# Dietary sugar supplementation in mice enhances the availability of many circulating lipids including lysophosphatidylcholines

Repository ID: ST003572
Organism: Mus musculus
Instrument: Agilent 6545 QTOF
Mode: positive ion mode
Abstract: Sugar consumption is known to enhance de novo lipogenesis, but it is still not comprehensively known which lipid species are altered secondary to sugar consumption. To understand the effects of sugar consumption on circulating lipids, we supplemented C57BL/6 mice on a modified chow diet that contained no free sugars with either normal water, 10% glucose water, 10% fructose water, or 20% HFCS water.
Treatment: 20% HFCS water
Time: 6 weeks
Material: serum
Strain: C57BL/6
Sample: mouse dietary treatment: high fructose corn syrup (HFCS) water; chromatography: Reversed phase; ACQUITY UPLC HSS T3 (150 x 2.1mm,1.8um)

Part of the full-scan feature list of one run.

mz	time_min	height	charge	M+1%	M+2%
412.9	0.67	3.9e2	-	-	-
390.9	0.81	3.4e2	-	-	-
487.4	0.82	3.5e2	-	-	-
848.5	0.82	3.4e2	-	-	-
529.4	0.83	4.1e2	-	-	-
1254.7	0.83	3.2e2	-	-	-
528.4	0.84	3.2e2	-	-	-
202.9	0.86	5.1e2	-	-	-
1452.7	0.88	3.2e2	-	-	-
242.9	0.97	3.5e2	-	-	-
487.4	0.98	3.4e2	-	-	-
412.9	1.11	3.2e2	-	-	-
242.9	1.12	4.8e2	-	-	-
760.5	1.12	3.2e2	-	-	-
1452.7	1.16	3.6e2	-	-	-
214.9	1.20	3.2e2	-	-	-
385.3	1.27	2.0e3	-	-	-
322.1	1.27	1.3e3	-	-	-
243.2	1.27	9.2e2	-	-	-
362.8	1.27	5.6e2	-	-	-
363.3	1.27	4.3e2	-	-	-
293.1	1.27	3.2e2	-	-	-
768.5	1.28	1.1e3	1	50	-
325.1	1.28	8.4e2	-	-	-
361.3	1.28	8.1e2	-	-	-
1153.4	1.28	5.8e2	-	-	-
1347.2	1.28	4.7e2	-	-	-
243.7	1.28	4.4e2	-	-	-
441.3	1.28	3.8e2	-	-	-
848.5	1.28	3.6e2	-	-	-
1171.3	1.30	2.0e3	1	57	20
161.1	1.30	1.2e3	-	-	-
1100.3	1.30	7.7e2	1	49	-
995.3	1.31	2.0e3	1	47	16
233.1	1.31	9.0e2	-	-	-
282.1	1.31	4.1e2	-	-	-
360.2	1.31	3.7e2	-	-	-
185.1	1.31	7.1e2	-	-	-
585.4	1.31	3.8e2	-	-	-
154.1	1.32	1.9e3	-	-	-
171.1	1.32	1.1e3	-	-	-
153.1	1.32	9.3e2	-	-	-
215.1	1.32	4.3e2	-	-	-
565.3	1.32	4.0e2	-	-	-
229.1	1.33	8.2e2	-	-	-
150.1	1.33	5.5e2	-	-	-
193.1	1.33	5.2e2	-	-	-
251.1	1.33	4.6e2	-	-	-
267.1	1.33	3.7e2	-	-	-
207.1	1.34	8.1e2	-	-	-
212.1	1.34	6.2e2	-	-	-
276.1	1.34	5.5e2	-	-	-
198.1	1.34	5.4e2	-	-	-
1193.3	1.34	4.6e2	-	-	-
238.2	1.34	4.2e2	-	-	-
254.1	1.34	3.8e2	-	-	-
210.1	1.34	3.7e2	-	-	-
209.1	1.34	3.4e2	-	-	-
892.5	1.34	3.3e2	-	-	-
153.1	1.35	1.6e3	-	-	-
239.2	1.35	9.5e2	-	-	-
156.1	1.35	9.5e2	-	-	-
182.1	1.35	9.4e2	-	-	-
170.1	1.35	8.9e2	-	-	-
302.2	1.35	8.9e2	-	-	-
220.9	1.35	8.7e2	-	-	-
198.1	1.35	8.2e2	-	-	-
174.1	1.35	8.0e2	-	-	-
157.1	1.35	6.4e2	-	-	-
169.1	1.35	6.3e2	-	-	-
182.1	1.35	6.3e2	-	-	-
183.1	1.35	6.2e2	-	-	-
221.1	1.35	6.2e2	-	-	-
290.2	1.35	6.2e2	-	-	-
200.1	1.35	5.6e2	-	-	-
223.1	1.35	5.5e2	-	-	-
187.1	1.35	5.2e2	-	-	-
196.1	1.35	5.0e2	-	-	-
179.1	1.35	4.8e2	-	-	-
178.1	1.35	4.2e2	-	-	-
437.2	1.35	1.8e3	-	-	-
205.1	1.35	1.8e3	-	-	-
167.1	1.35	1.8e3	-	-	-
176.1	1.35	1.3e3	-	-	-
222.2	1.35	1.2e3	-	-	-
433.3	1.35	1.1e3	-	-	-
241.2	1.35	1.1e3	-	-	-
446.3	1.35	1.1e3	-	-	-
236.2	1.35	1.0e3	-	-	-
250.2	1.35	9.8e2	-	-	-
297.1	1.35	9.6e2	-	-	-
199.1	1.35	9.0e2	-	-	-
150.1	1.35	8.6e2	-	-	-
404.2	1.35	8.4e2	-	-	-
249.2	1.35	8.2e2	-	-	-
170.1	1.35	7.7e2	-	-	-
599.4	1.35	7.4e2	1	52	-
309.2	1.35	6.4e2	-	-	-
189.1	1.35	6.1e2	-	-	-
253.1	1.35	5.9e2	-	-	-
